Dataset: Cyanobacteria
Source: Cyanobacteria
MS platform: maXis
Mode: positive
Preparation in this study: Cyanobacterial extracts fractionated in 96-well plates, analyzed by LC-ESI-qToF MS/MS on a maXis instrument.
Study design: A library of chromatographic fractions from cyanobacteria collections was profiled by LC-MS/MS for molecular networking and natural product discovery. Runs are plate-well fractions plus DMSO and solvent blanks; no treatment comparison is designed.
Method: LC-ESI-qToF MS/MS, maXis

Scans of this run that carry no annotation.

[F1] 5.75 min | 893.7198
593.293 999
185.040 874
551.275 793
665.351 779
647.341 771
385.184 735
649.358 713
743.402 661
371.156 602
583.296 595
373.116 588
567.327 588
413.181 544
594.294 522

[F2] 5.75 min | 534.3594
273.187 999
310.118 867
454.995 867
515.351 852
459.752 808
313.114 793
241.140 690
446.660 690
517.305 690
229.075 676
282.075 661
318.183 661
365.145 661
135.112 646

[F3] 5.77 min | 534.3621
532.390 999
515.362 707
151.079 495
404.086 463
289.184 406
348.069 398
532.191 398
127.036 382
400.937 365
466.345 365
147.078 357
229.078 357
430.993 357
486.148 357

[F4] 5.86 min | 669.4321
568.227 999
569.235 700
540.227 546
551.224 449
523.204 444
553.204 418
596.207 405
552.230 383
595.216 339
599.119 330
533.206 304
539.221 304
625.328 290
497.221 273

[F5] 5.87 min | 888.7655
735.394 999
689.347 972
609.284 865
649.317 803
533.271 651
425.174 580
789.440 566
677.387 562
593.301 558
351.144 544
551.277 535
703.367 508
625.316 477
736.397 428

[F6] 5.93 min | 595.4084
452.231 999
245.064 968
575.417 796
217.161 781
271.158 765
460.152 765
269.114 749
397.771 749
243.136 734
323.216 734
191.043 718
378.084 718
563.250 718
531.148 703

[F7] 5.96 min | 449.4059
269.105 999
223.059 878
197.080 674
229.071 658
149.099 628
361.682 620
327.131 613
419.177 613
318.676 522
121.106 514
367.188 507
345.039 484
401.158 469
363.170 462

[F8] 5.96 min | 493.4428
331.284 999
424.184 770
381.190 735
383.155 712
453.214 666
239.233 654
421.206 654
491.297 620
177.123 609
331.167 609
265.089 585
313.270 574
356.137 563
421.153 563

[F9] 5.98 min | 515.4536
349.217 999
408.204 854
383.156 838
385.143 838
503.747 838
269.174 822
359.125 822
513.741 773
269.834 757
275.062 757
360.888 757
466.272 757
120.090 741
307.171 741

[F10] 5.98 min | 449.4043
259.090 999
255.086 974
207.029 851
365.153 789
401.169 789
223.074 764
284.127 764
277.155 752
209.093 728
283.119 703
295.156 703
351.178 703
370.678 703
301.130 691

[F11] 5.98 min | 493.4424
313.270 999
257.244 673
331.286 635
239.236 574
383.149 386
397.169 353
215.096 348
220.934 309
247.206 309
132.086 304
240.248 304
304.731 304
308.110 304
370.211 292

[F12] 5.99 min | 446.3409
349.166 999
365.160 944
384.180 798
347.158 706
419.187 687
383.152 678
229.075 669
269.105 660
211.068 651
401.168 651
251.093 623
258.100 614
204.046 586
259.114 568
